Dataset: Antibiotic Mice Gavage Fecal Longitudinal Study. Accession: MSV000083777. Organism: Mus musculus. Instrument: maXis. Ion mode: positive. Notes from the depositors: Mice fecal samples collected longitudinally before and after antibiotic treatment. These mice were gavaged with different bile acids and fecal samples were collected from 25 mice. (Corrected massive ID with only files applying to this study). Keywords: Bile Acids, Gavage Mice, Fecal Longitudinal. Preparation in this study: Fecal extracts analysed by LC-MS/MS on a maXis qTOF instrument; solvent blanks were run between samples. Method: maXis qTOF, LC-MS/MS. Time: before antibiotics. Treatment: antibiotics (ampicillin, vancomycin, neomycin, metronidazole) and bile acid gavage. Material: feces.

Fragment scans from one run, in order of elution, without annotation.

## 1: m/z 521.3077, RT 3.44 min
{86.0992, 89};{157.0981, 246};{157.1334, 400};{159.0741, 89};{169.1325, 428};{175.1192, 133};{185.0929, 209};{185.1280, 999};{186.1319, 139};{197.1265, 284};{215.1397, 74};{246.1546, 74};{254.1496, 73};{266.1492, 174};{272.1583, 350};{284.1636, 75};{360.1962, 171};{385.7289, 100};{386.2251, 97};{420.2393, 72};{429.2476, 84};{473.2796, 235}

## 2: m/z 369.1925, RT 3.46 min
{104.0542, 516};{116.0731, 112};{120.0803, 531};{136.0766, 132};{143.1169, 162};{153.0645, 476};{158.0933, 488};{159.0594, 399};{170.0917, 559};{175.1184, 999};{176.1226, 129};{184.0427, 309};{190.0985, 374};{191.1161, 430};{201.0715, 116};{203.1198, 170};{218.0974, 323};{219.1119, 142};{229.0641, 155};{305.1611, 535};{306.1602, 140};{322.1824, 222}

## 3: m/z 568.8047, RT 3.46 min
{143.1214, 91};{147.1143, 63};{164.0675, 77};{172.1173, 127};{175.1202, 68};{182.0785, 98};{185.1324, 77};{217.1360, 999};{218.1418, 202};{225.1179, 66};{228.1226, 68};{230.1119, 79};{245.1304, 330};{254.1462, 67};{284.1940, 100};{302.1538, 321};{303.1630, 105};{359.1683, 67};{415.2383, 160};{520.2729, 118};{521.2731, 64};{567.2964, 73}

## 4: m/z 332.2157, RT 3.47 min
{86.0988, 125};{120.0851, 136};{123.0454, 999};{136.0781, 137};{147.0437, 185};{147.1136, 133};{149.0582, 368};{158.0931, 122};{161.0630, 199};{173.0619, 125};{173.1280, 463};{175.0750, 200};{175.1212, 257};{213.0534, 171};{223.0711, 130};{225.0914, 135};{241.0557, 125};{242.0555, 266};{243.0630, 160};{277.0870, 149};{280.0661, 192};{283.1033, 165}

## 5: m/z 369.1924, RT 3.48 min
{98.0260, 117};{104.0531, 206};{116.0710, 207};{120.0817, 710};{125.0706, 124};{136.0769, 285};{147.1127, 123};{153.0646, 305};{158.0921, 374};{159.0582, 246};{159.0892, 187};{170.0925, 416};{171.1109, 114};{175.1194, 999};{184.0422, 274};{190.0963, 336};{191.1185, 411};{203.1200, 185};{218.0944, 352};{219.1109, 139};{305.1622, 441};{322.1886, 185}

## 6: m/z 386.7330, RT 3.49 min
{84.0825, 95};{86.0981, 131};{120.0791, 141};{129.1036, 121};{130.0598, 111};{136.0753, 289};{142.0880, 193};{143.1196, 269};{147.1146, 340};{157.1008, 162};{175.1189, 125};{187.1066, 999};{193.0990, 87};{197.1285, 104};{200.1011, 119};{201.1239, 89};{213.1607, 124};{215.1377, 105};{260.1981, 94};{299.1792, 115};{317.2177, 140};{385.2061, 127}

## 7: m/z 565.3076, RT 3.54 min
{86.0971, 213};{129.1020, 73};{132.1024, 56};{136.0728, 76};{147.1108, 61};{169.0993, 75};{171.1085, 56};{199.1804, 999};{200.1856, 164};{227.1765, 290};{228.1797, 54};{229.1177, 49};{241.1342, 51};{284.1878, 120};{287.1527, 53};{288.1640, 45};{295.1782, 44};{384.2661, 50};{385.2030, 54};{400.2277, 39};{562.2621, 45};{565.3104, 88}

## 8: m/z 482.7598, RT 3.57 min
{86.0982, 87};{120.0801, 46};{129.1030, 53};{130.0805, 53};{136.0756, 122};{158.0869, 49};{173.1268, 57};{175.1204, 69};{176.0882, 84};{185.0921, 127};{187.1438, 999};{188.1457, 132};{199.1762, 99};{201.1256, 76};{213.0941, 65};{215.1382, 652};{216.1393, 83};{217.1376, 53};{226.1203, 54};{289.1751, 57};{300.1192, 120};{425.2156, 241}

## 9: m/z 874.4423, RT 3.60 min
{186.1230, 381};{214.1181, 947};{263.1371, 715};{264.1387, 150};{288.1697, 221};{300.1307, 440};{313.1870, 615};{373.1880, 145};{399.1927, 523};{427.2321, 254};{428.2315, 195};{467.2315, 148};{484.2547, 240};{501.2771, 599};{513.2557, 145};{578.2659, 140};{595.2913, 477};{596.2864, 145};{612.3145, 999};{613.3156, 404};{661.3321, 162};{874.4468, 601}

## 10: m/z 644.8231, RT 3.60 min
{126.0545, 295};{200.1405, 193};{204.0878, 326};{263.1369, 999};{264.1422, 704};{265.1448, 542};{266.1450, 225};{295.1637, 352};{323.1586, 289};{324.1638, 220};{361.1919, 242};{415.2548, 196};{428.2053, 206};{442.2251, 203};{471.2358, 244};{472.2360, 385};{473.2431, 287};{557.2880, 339};{587.2973, 425};{623.3156, 384};{624.3181, 209};{641.3386, 193}

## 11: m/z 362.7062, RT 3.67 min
{84.0831, 158};{120.0826, 226};{121.0926, 103};{129.1018, 155};{131.0898, 140};{136.0767, 999};{137.0769, 114};{147.1140, 124};{153.0968, 100};{168.1122, 118};{175.1195, 162};{175.1534, 212};{183.1083, 116};{193.1594, 284};{204.1332, 179};{212.0704, 117};{217.1372, 183};{218.1503, 151};{245.1295, 115};{249.1603, 241};{275.1969, 112};{351.1993, 230}

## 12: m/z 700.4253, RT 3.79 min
{169.1341, 559};{185.0914, 204};{185.1294, 134};{197.1286, 712};{198.1326, 148};{201.1242, 278};{233.1505, 431};{266.1485, 161};{272.1613, 260};{284.1569, 246};{298.1779, 461};{303.1740, 159};{367.2012, 120};{385.2120, 122};{429.2719, 999};{430.2823, 218};{440.2837, 144};{450.2850, 118};{468.2841, 260};{516.3058, 203};{569.3367, 135};{700.4267, 172}

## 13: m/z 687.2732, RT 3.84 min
{120.0822, 162};{136.0749, 102};{180.1059, 149};{187.1433, 125};{201.1248, 101};{213.1247, 151};{233.1613, 94};{263.1387, 270};{325.1946, 106};{343.1653, 999};{344.1724, 161};{395.1468, 104};{438.2032, 129};{464.2227, 380};{465.2251, 385};{466.2309, 251};{467.2370, 173};{563.2880, 114};{589.3073, 678};{590.3055, 270};{591.3103, 101};{687.2676, 93}

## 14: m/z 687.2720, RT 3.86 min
{86.0974, 97};{116.0661, 101};{120.0794, 134};{187.1429, 115};{227.1743, 124};{229.1590, 192};{230.1176, 99};{263.1409, 214};{324.2182, 115};{343.1657, 999};{344.1696, 113};{438.2110, 87};{439.2175, 93};{464.2155, 183};{465.2292, 252};{466.2355, 185};{467.2338, 111};{561.1807, 86};{563.3013, 92};{589.3058, 487};{590.2980, 113};{687.2654, 161}

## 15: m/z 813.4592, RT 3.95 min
{175.1187, 141};{242.1159, 889};{243.1180, 258};{274.1842, 154};{285.1576, 133};{313.1537, 999};{314.1562, 233};{398.1602, 131};{469.2067, 134};{489.2631, 168};{511.2624, 99};{568.2836, 153};{575.3320, 541};{576.3350, 149};{592.3101, 337};{593.3123, 192};{610.3235, 277};{657.3859, 95};{703.3904, 105};{723.4016, 237};{804.4365, 186};{810.3867, 113}

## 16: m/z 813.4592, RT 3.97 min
{187.1066, 141};{242.1158, 579};{243.1127, 189};{274.1872, 166};{313.1516, 999};{410.2065, 122};{426.2293, 123};{469.2046, 222};{489.2850, 134};{568.2690, 230};{569.2793, 141};{575.3344, 599};{576.3430, 199};{589.3109, 153};{592.3196, 504};{610.3328, 225};{611.3237, 182};{723.4066, 127};{804.4238, 264};{810.3955, 155};{810.8860, 265};{811.4010, 130}

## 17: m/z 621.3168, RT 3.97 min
{116.0723, 176};{120.0821, 388};{215.1397, 99};{218.1033, 874};{220.1173, 120};{235.1082, 319};{245.1155, 147};{263.1409, 374};{313.1776, 129};{331.1868, 711};{332.1828, 93};{341.1790, 93};{359.1802, 200};{393.9716, 282};{413.9747, 165};{415.9737, 149};{455.9905, 240};{457.9866, 110};{475.9991, 273};{477.9911, 494};{540.0101, 999};{558.0259, 380}

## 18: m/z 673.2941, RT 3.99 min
{136.0754, 30};{147.1181, 20};{173.1267, 20};{215.1397, 21};{229.1213, 19};{229.1507, 21};{244.1136, 19};{303.1703, 23};{343.1667, 413};{344.1727, 999};{345.1773, 273};{346.1788, 46};{381.1169, 38};{383.1307, 22};{468.2473, 44};{469.2586, 287};{470.2640, 116};{548.2106, 311};{549.2111, 96};{550.2151, 41};{671.2902, 24};{673.2926, 741}

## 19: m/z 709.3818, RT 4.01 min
{89.1088, 130};{120.0828, 104};{144.0742, 96};{182.0825, 101};{211.1490, 137};{215.1211, 100};{215.1375, 135};{221.0884, 107};{227.1471, 100};{229.1273, 98};{242.1501, 115};{250.1427, 199};{251.0905, 118};{267.1709, 182};{268.1667, 144};{272.1595, 117};{397.2034, 113};{398.2133, 124};{415.2253, 107};{443.2138, 142};{494.2035, 113};{709.3878, 999}

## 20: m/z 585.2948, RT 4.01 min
{108.0465, 64};{116.0708, 72};{120.0819, 140};{122.0609, 138};{126.0556, 81};{129.1025, 31};{136.0741, 28};{138.0561, 225};{148.0408, 28};{166.0502, 999};{167.0547, 109};{170.1181, 32};{187.1463, 82};{210.0764, 37};{251.1391, 64};{277.1586, 46};{295.1663, 328};{296.1677, 42};{323.1607, 53};{344.1244, 32};{541.2691, 57};{585.2988, 120}

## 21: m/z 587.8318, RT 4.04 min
{86.0985, 38};{120.0803, 42};{141.1029, 31};{142.1264, 37};{147.1130, 41};{166.0506, 289};{167.0525, 35};{187.1444, 999};{188.1500, 115};{215.1395, 317};{245.1293, 48};{260.1962, 66};{263.1367, 86};{295.1667, 72};{301.1806, 38};{329.1738, 62};{373.2818, 92};{476.2347, 35};{541.2682, 72};{542.2639, 34};{585.2951, 279};{586.2992, 155}

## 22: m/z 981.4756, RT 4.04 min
{229.1548, 53};{369.1832, 96};{374.2429, 42};{387.1937, 39};{405.2055, 54};{452.2558, 57};{482.2660, 142};{489.3128, 71};{500.2794, 103};{518.2878, 94};{536.3015, 65};{567.3205, 198};{568.3253, 78};{597.3309, 354};{598.3326, 145};{615.3410, 92};{616.3428, 36};{633.3521, 328};{634.3585, 125};{651.3633, 999};{652.3655, 378};{653.3680, 67}

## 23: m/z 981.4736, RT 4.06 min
{229.1546, 54};{369.1844, 76};{374.2432, 45};{387.1897, 56};{405.2036, 69};{423.2159, 55};{452.2570, 77};{482.2663, 162};{489.3073, 72};{500.2780, 123};{518.2897, 108};{536.2992, 96};{567.3199, 212};{568.3250, 85};{597.3311, 369};{598.3328, 132};{615.3447, 114};{633.3540, 304};{634.3548, 108};{651.3627, 999};{652.3679, 364};{653.3674, 73}

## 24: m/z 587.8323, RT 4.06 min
{116.0732, 38};{120.0799, 41};{129.1030, 54};{136.0746, 44};{137.0573, 41};{143.1167, 57};{147.1118, 84};{166.0496, 202};{187.1445, 999};{188.1457, 121};{197.1303, 41};{215.1381, 259};{260.1938, 70};{263.1380, 98};{307.1661, 46};{329.1791, 71};{344.1315, 38};{504.2894, 40};{504.3231, 46};{505.3257, 54};{585.2988, 90};{586.2928, 90}

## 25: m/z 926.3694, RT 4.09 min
{143.1226, 42};{319.2468, 31};{337.2572, 144};{460.2532, 73};{462.2699, 999};{463.2753, 150};{464.2734, 64};{478.2599, 84};{480.2790, 630};{481.2880, 140};{482.2864, 78};{496.2734, 70};{497.2894, 30};{498.2911, 486};{499.2892, 151};{500.2958, 56};{501.2887, 34};{516.3027, 42};{517.3079, 34};{518.2688, 32};{577.2433, 31};{596.2526, 42}

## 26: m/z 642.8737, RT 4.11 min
{136.0772, 275};{184.1078, 247};{195.0763, 250};{199.1080, 138};{212.1052, 999};{215.1405, 185};{272.1727, 184};{279.0987, 226};{285.1579, 142};{294.1873, 222};{295.1402, 722};{296.1279, 271};{313.1538, 548};{381.2102, 169};{385.2599, 234};{390.2147, 196};{408.2275, 630};{409.2065, 327};{426.2392, 489};{536.2332, 143};{572.2677, 196};{589.2919, 184}

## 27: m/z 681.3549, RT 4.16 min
{86.0988, 105};{104.0549, 114};{203.0883, 106};{203.1225, 999};{204.1234, 148};{205.1109, 116};{214.1210, 113};{229.1577, 180};{231.1152, 574};{244.0962, 156};{247.0993, 144};{263.1345, 113};{304.1624, 302};{345.1569, 127};{358.1377, 158};{417.2452, 295};{433.2039, 208};{460.1794, 159};{462.2688, 131};{661.3745, 227};{662.3833, 129};{681.3610, 132}

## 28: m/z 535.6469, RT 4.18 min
{86.0986, 178};{129.1079, 196};{138.0956, 134};{148.0058, 149};{155.1185, 179};{169.1385, 177};{173.1290, 999};{182.1289, 236};{183.1149, 458};{200.1407, 903};{201.1233, 855};{228.1368, 245};{229.1215, 156};{231.1097, 165};{284.1653, 254};{302.1749, 151};{311.1702, 163};{312.1565, 216};{329.1818, 160};{484.2720, 140};{511.2919, 214};{533.2913, 338}

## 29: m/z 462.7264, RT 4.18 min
{110.0723, 138};{126.0230, 126};{132.0807, 146};{136.0745, 206};{156.0810, 149};{158.0943, 128};{159.0915, 290};{175.1176, 174};{187.0891, 152};{187.1455, 999};{199.1536, 113};{211.1501, 157};{215.1401, 336};{216.1119, 92};{217.1594, 92};{249.1685, 117};{251.1205, 116};{260.1433, 267};{263.1319, 107};{279.1691, 136};{308.1177, 203};{337.2503, 102}

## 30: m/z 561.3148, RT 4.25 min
{98.0642, 79};{116.0718, 121};{120.0831, 999};{121.0861, 141};{169.1009, 94};{175.1253, 136};{192.1037, 378};{207.1132, 457};{217.1013, 113};{229.1583, 285};{235.1086, 328};{236.1061, 81};{263.1416, 113};{274.1208, 497};{292.1288, 298};{305.1856, 162};{333.1840, 266};{342.2087, 84};{402.2465, 79};{411.2042, 268};{412.2097, 73};{484.3068, 103}

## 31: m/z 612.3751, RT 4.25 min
{157.1341, 999};{185.1299, 838};{242.1528, 700};{270.1851, 334};{284.1970, 137};{327.2391, 303};{328.2261, 145};{337.2513, 120};{341.2249, 283};{342.2192, 120};{355.2375, 320};{383.2650, 118};{426.3051, 192};{431.2623, 210};{454.2979, 533};{462.2755, 426};{463.2748, 171};{468.3271, 114};{480.2780, 252};{481.2834, 155};{498.2478, 126};{498.2965, 343}

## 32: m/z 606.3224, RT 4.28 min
{86.0996, 121};{116.0725, 73};{120.0812, 172};{137.0598, 66};{147.0452, 70};{156.0756, 62};{204.0867, 134};{206.1180, 999};{207.1200, 102};{222.1106, 153};{277.1550, 79};{277.1916, 471};{299.1478, 102};{343.1883, 85};{359.1610, 158};{440.2581, 474};{441.2605, 183};{443.2730, 61};{458.2684, 274};{465.2271, 115};{466.2350, 138};{606.3288, 113}

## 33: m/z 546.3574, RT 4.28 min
{86.0987, 208};{110.0718, 402};{120.0810, 258};{121.0888, 82};{130.0503, 80};{136.0759, 284};{143.0831, 84};{147.1156, 81};{152.0599, 125};{156.0779, 999};{159.0750, 85};{178.0868, 700};{178.1243, 465};{213.1651, 100};{229.1553, 83};{257.1456, 97};{263.1395, 190};{265.1570, 80};{291.1731, 247};{479.1973, 77};{528.3489, 87};{546.3602, 509}

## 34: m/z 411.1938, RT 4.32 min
{107.0840, 21};{117.0342, 90};{119.0517, 59};{120.0810, 21};{121.0633, 20};{122.0718, 25};{131.0841, 25};{133.0995, 32};{135.0464, 24};{145.0299, 508};{146.0329, 46};{147.0448, 454};{147.1214, 19};{148.0477, 32};{149.0632, 63};{149.0956, 28};{177.0552, 999};{178.0594, 139};{218.1186, 46};{235.1451, 57};{255.0766, 20};{265.1571, 20}

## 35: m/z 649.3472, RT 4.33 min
{86.0960, 111};{116.0731, 84};{175.1151, 85};{217.0822, 102};{229.1556, 290};{245.1272, 178};{261.1660, 84};{264.1234, 138};{277.1225, 91};{280.1199, 999};{281.1219, 131};{311.1838, 127};{339.1650, 88};{356.1973, 90};{359.2001, 210};{369.1841, 114};{387.1907, 136};{393.2043, 404};{421.2056, 119};{452.2565, 103};{484.2520, 91};{598.3700, 250}

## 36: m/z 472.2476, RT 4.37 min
{106.0770, 20};{110.0689, 26};{120.0868, 40};{124.0754, 35};{129.1081, 21};{138.0872, 22};{156.0781, 23};{166.0885, 62};{168.0674, 114};{180.1035, 999};{181.1061, 139};{200.1159, 19};{217.1320, 20};{228.1530, 24};{233.1097, 20};{285.1620, 51};{303.1740, 86};{343.1514, 20};{344.1758, 26};{345.1839, 98};{346.1878, 42};{347.1661, 99}

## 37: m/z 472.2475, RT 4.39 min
{105.0694, 60};{109.0316, 43};{110.0709, 44};{119.0913, 39};{120.0842, 45};{124.0808, 50};{138.0918, 45};{155.0871, 37};{166.0834, 71};{168.0665, 103};{179.0941, 45};{180.1035, 999};{181.1035, 96};{196.1241, 48};{244.1675, 64};{303.1685, 54};{344.1684, 45};{345.1839, 170};{346.1877, 53};{347.1650, 79};{349.1772, 42};{470.2592, 48}

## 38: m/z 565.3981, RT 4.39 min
{116.0741, 73};{129.1038, 57};{130.0852, 75};{136.0770, 66};{156.0809, 56};{158.0922, 93};{159.0958, 112};{173.1215, 61};{175.1194, 100};{185.1707, 64};{193.1078, 85};{195.0854, 56};{211.1466, 95};{213.1569, 61};{251.1460, 65};{270.1573, 66};{272.1655, 80};{279.1252, 62};{549.3336, 59};{563.3264, 75};{563.3569, 112};{565.4011, 999}

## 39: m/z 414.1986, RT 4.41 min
{81.0700, 42};{95.0879, 92};{120.0818, 41};{123.0793, 70};{126.0219, 53};{131.0497, 42};{137.0973, 43};{151.0760, 999};{152.0793, 130};{161.1230, 45};{163.0759, 51};{164.0742, 42};{178.0655, 44};{185.1038, 51};{191.1090, 129};{200.0816, 44};{201.0863, 45};{205.1237, 70};{235.0967, 53};{239.1794, 61};{254.1705, 41};{264.1330, 56}

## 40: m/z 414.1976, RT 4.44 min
{105.0732, 56};{111.1189, 51};{123.0816, 68};{126.0220, 90};{139.1181, 114};{147.0819, 57};{147.1166, 70};{148.0750, 61};{151.0762, 999};{152.0795, 111};{159.1178, 62};{161.1366, 65};{168.0839, 47};{175.1137, 89};{191.1072, 230};{201.1297, 48};{205.1233, 57};{221.1336, 52};{240.1583, 101};{264.1312, 62};{315.2089, 61};{323.1003, 66}

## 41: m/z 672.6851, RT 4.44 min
{173.1297, 320};{174.1371, 37};{180.1030, 256};{201.1259, 147};{202.0854, 74};{202.1248, 30};{271.1086, 36};{303.1713, 61};{305.1859, 151};{324.1121, 31};{325.1397, 29};{342.1454, 35};{343.1314, 26};{383.1299, 999};{384.1281, 143};{468.2507, 49};{470.2681, 147};{471.2670, 27};{604.2282, 35};{613.3004, 27};{641.3242, 29};{670.3647, 41}

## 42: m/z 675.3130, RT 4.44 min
{110.0722, 40};{116.0716, 42};{122.0628, 32};{129.1011, 56};{136.0770, 60};{166.0911, 56};{173.1293, 176};{180.1029, 929};{181.1089, 140};{201.0876, 53};{201.1242, 85};{202.0827, 41};{305.1937, 45};{315.1377, 48};{324.1450, 36};{343.1623, 52};{383.1300, 999};{384.1360, 164};{385.1351, 44};{429.1676, 36};{470.2691, 151};{471.2697, 81}

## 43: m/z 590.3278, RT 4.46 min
{107.0499, 44};{149.0620, 35};{166.0847, 30};{186.1125, 54};{205.1344, 51};{206.1186, 999};{207.1218, 173};{214.0733, 23};{220.1373, 128};{277.1935, 413};{278.1951, 64};{294.2173, 36};{295.0947, 22};{327.1991, 21};{344.1761, 54};{345.1846, 19};{424.2617, 370};{425.2573, 143};{426.2491, 38};{442.2766, 312};{443.2760, 86};{590.3306, 29}

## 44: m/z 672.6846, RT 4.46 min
{157.0661, 41};{173.1274, 453};{180.1028, 409};{201.1241, 222};{202.0822, 97};{202.1275, 48};{217.1264, 48};{235.1483, 47};{263.1248, 47};{293.1490, 57};{303.1653, 49};{305.1859, 125};{342.1391, 50};{383.1295, 999};{384.1366, 132};{384.1979, 56};{462.2482, 50};{470.2720, 218};{533.2969, 50};{655.2980, 43};{670.3027, 39};{670.3637, 52}

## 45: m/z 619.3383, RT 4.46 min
{116.0744, 66};{206.1172, 109};{229.1591, 78};{250.1086, 999};{251.1103, 152};{263.1392, 124};{277.1917, 78};{351.9662, 83};{363.1930, 321};{364.1948, 74};{373.1786, 89};{391.1909, 174};{393.9738, 111};{413.9805, 126};{415.9740, 110};{455.9883, 130};{472.2881, 84};{475.9920, 152};{477.9929, 214};{540.0109, 602};{541.0066, 70};{558.0244, 261}

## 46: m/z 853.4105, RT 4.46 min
{291.0661, 118};{298.1089, 105};{315.1371, 430};{323.0943, 999};{324.1045, 261};{353.2483, 190};{354.2501, 129};{371.2567, 432};{372.2679, 125};{389.2682, 234};{421.1712, 174};{422.1646, 239};{423.1623, 125};{439.1910, 612};{440.1915, 285};{559.2526, 159};{586.2252, 133};{587.2451, 979};{588.2431, 373};{589.2568, 244};{617.2565, 923};{618.2602, 304}

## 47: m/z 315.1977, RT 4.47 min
{105.0340, 140};{105.0702, 70};{107.0538, 54};{123.0859, 43};{125.0971, 53};{128.0644, 47};{136.0659, 114};{145.1024, 436};{183.1154, 59};{184.1247, 43};{185.1266, 81};{195.1205, 51};{209.1320, 50};{211.0758, 999};{212.0797, 114};{221.1332, 44};{225.0975, 76};{235.1556, 42};{237.1666, 44};{253.0871, 183};{254.0903, 73};{315.1981, 84}

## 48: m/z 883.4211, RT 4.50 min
{250.1460, 76};{263.1352, 40};{267.1736, 83};{315.1367, 147};{323.0957, 400};{324.1047, 79};{422.1553, 52};{437.1740, 67};{439.1874, 270};{440.1959, 75};{441.1951, 54};{493.1969, 158};{494.2010, 72};{589.2632, 221};{590.2694, 74};{615.2437, 157};{616.2510, 50};{617.1586, 35};{617.2562, 999};{618.2581, 416};{619.2596, 84};{883.4213, 134}

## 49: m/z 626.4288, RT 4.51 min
{115.0830, 97};{177.0583, 97};{185.1260, 84};{198.1268, 136};{215.1335, 104};{216.1412, 249};{227.1767, 152};{228.1818, 100};{267.1745, 344};{286.1822, 88};{298.2097, 172};{373.1850, 107};{375.1833, 82};{466.2339, 170};{468.2535, 152};{496.3434, 90};{513.3392, 121};{541.0186, 100};{608.4231, 120};{623.0405, 999};{624.0372, 411};{626.4244, 243}

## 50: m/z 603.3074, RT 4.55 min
{116.0714, 116};{120.0833, 106};{141.1048, 38};{182.0818, 57};{200.0926, 259};{227.1043, 274};{228.0872, 192};{229.1237, 40};{251.1391, 75};{263.1406, 222};{264.1455, 62};{267.1712, 57};{295.1666, 107};{313.1777, 999};{314.1832, 202};{315.1355, 49};{315.1897, 61};{341.1728, 260};{342.1765, 113};{460.2466, 43};{486.2649, 42};{488.2451, 43}

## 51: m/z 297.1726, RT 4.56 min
{91.0585, 76};{110.0609, 241};{124.0782, 539};{125.0842, 340};{126.0916, 161};{136.0775, 207};{164.0715, 446};{180.1072, 175};{206.1019, 61};{210.1140, 67};{211.1218, 332};{212.1309, 278};{224.1282, 81};{225.1445, 128};{269.1334, 118};{270.1404, 66};{271.1451, 225};{282.1312, 71};{283.1447, 180};{284.1541, 117};{285.1617, 999};{286.1629, 223}

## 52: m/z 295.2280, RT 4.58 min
{106.0663, 84};{110.0610, 268};{124.0763, 234};{125.0849, 118};{136.0750, 228};{164.0707, 158};{180.1063, 75};{196.1034, 116};{197.1092, 96};{210.1168, 186};{211.1227, 999};{212.1278, 253};{213.1342, 80};{223.1250, 111};{224.1335, 132};{225.1410, 380};{226.1403, 76};{269.1282, 319};{270.1344, 205};{271.1414, 128};{283.1432, 175};{285.1577, 362}

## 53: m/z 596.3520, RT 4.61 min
{180.1000, 13};{271.1447, 12};{285.1602, 22};{301.1547, 12};{343.1661, 456};{344.1727, 999};{345.1776, 614};{346.1825, 82};{347.1854, 11};{467.2354, 10};{468.2500, 130};{469.2571, 128};{470.2663, 292};{471.2717, 93};{472.2718, 17};{593.3339, 105};{594.3407, 88};{596.3514, 31}

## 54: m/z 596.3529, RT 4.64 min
{86.0980, 77};{142.1253, 51};{143.1166, 44};{147.1127, 40};{166.0852, 53};{180.1014, 47};{185.1283, 68};{187.1434, 101};{215.1412, 51};{229.1180, 50};{254.1509, 62};{276.1538, 55};{343.1672, 482};{344.1720, 999};{345.1790, 616};{346.1779, 88};{468.2498, 175};{469.2549, 149};{470.2685, 321};{471.2691, 118};{593.3322, 138};{594.3391, 87}

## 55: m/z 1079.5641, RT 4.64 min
{215.1035, 47};{297.0790, 36};{303.1672, 48};{343.1641, 49};{366.1180, 41};{369.1210, 38};{372.2558, 44};{427.1482, 35};{439.2781, 43};{454.2202, 37};{474.9745, 35};{546.2773, 42};{571.3514, 36};{588.2981, 37};{591.2587, 64};{591.3199, 999};{592.3194, 246};{593.3389, 439};{594.3391, 196};{595.3660, 41};{595.6348, 38};{844.2394, 35}

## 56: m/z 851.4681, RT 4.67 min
{169.0995, 344};{177.0534, 202};{180.1028, 111};{245.1854, 179};{282.1796, 296};{292.1313, 87};{411.1966, 202};{412.2095, 101};{413.2767, 999};{414.2863, 310};{425.2678, 140};{432.2405, 109};{439.1896, 318};{440.1987, 125};{460.2134, 82};{481.2137, 82};{486.2778, 105};{536.2620, 99};{573.3141, 95};{692.3718, 86};{720.3574, 146};{851.4690, 590}

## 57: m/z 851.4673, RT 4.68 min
{147.0435, 319};{169.0950, 222};{177.0565, 157};{235.1124, 100};{245.1888, 205};{263.1396, 112};{274.1163, 180};{282.1791, 320};{283.1849, 152};{303.1815, 118};{316.1633, 98};{351.0936, 138};{371.2554, 144};{389.2769, 97};{411.2088, 190};{413.2759, 999};{414.2822, 244};{439.1873, 123};{607.2821, 160};{692.3681, 116};{720.3598, 149};{851.4668, 145}

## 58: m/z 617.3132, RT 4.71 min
{120.0820, 99};{136.0734, 162};{171.1149, 90};{180.1040, 82};{207.1137, 271};{208.1160, 100};{215.1411, 80};{235.1082, 999};{236.1075, 82};{249.1596, 91};{263.1305, 82};{315.1331, 130};{334.1723, 475};{361.2162, 86};{387.1887, 129};{389.2144, 121};{405.2127, 171};{439.1957, 107};{469.2523, 113};{493.1938, 108};{615.3336, 87};{617.3140, 91}

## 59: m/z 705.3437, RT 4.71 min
{120.0784, 129};{126.0202, 334};{126.0386, 89};{127.0794, 82};{137.0577, 85};{162.0555, 450};{180.1010, 286};{190.0463, 245};{208.0592, 999};{211.1446, 128};{263.1345, 117};{287.1050, 106};{291.1677, 93};{295.2231, 75};{303.1761, 110};{340.2181, 74};{341.2254, 81};{355.2654, 151};{373.2776, 97};{384.1808, 74};{410.1702, 169};{413.2571, 89}

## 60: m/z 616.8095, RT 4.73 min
{136.0750, 442};{137.0785, 130};{171.1114, 96};{180.1008, 130};{207.1129, 850};{219.1138, 97};{235.1065, 999};{235.1417, 96};{263.1414, 125};{275.1751, 138};{297.1259, 103};{318.1802, 161};{334.1772, 450};{335.1806, 118};{353.1096, 97};{355.2605, 188};{389.2134, 98};{405.2127, 121};{453.2119, 117};{468.2394, 216};{469.2432, 242};{470.2439, 96}

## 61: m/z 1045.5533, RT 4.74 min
{191.0696, 64};{261.1212, 96};{303.1690, 66};{360.1942, 143};{374.2111, 124};{375.2091, 59};{378.2000, 249};{413.2676, 60};{463.2733, 64};{464.2877, 68};{491.2819, 269};{492.2930, 111};{555.2224, 82};{555.2840, 999};{556.2858, 332};{557.2672, 80};{669.3722, 66};{846.4805, 61};{850.0447, 63};{864.4620, 66};{865.4907, 57};{1045.5532, 341}

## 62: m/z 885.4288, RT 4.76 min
{167.0796, 78};{250.1488, 76};{267.1703, 999};{268.1748, 90};{283.2246, 81};{293.1494, 141};{353.0994, 165};{355.1909, 84};{355.2575, 217};{356.2603, 75};{359.2587, 110};{373.2778, 256};{374.2753, 204};{397.1638, 105};{413.2633, 145};{441.2117, 86};{460.2245, 93};{483.2159, 112};{619.2610, 546};{620.2709, 250};{621.2847, 123};{885.4366, 224}

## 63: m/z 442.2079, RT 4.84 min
{135.0788, 89};{137.0592, 999};{138.0621, 152};{151.0736, 90};{177.0527, 62};{189.1238, 93};{191.0314, 59};{203.1427, 66};{249.1581, 62};{250.1402, 197};{267.1680, 166};{293.1495, 63};{308.0664, 97};{309.0751, 66};{325.1071, 81};{326.1041, 64};{351.0874, 251};{352.0916, 81};{353.2422, 55};{371.2599, 56};{422.1614, 69};{439.1851, 180}
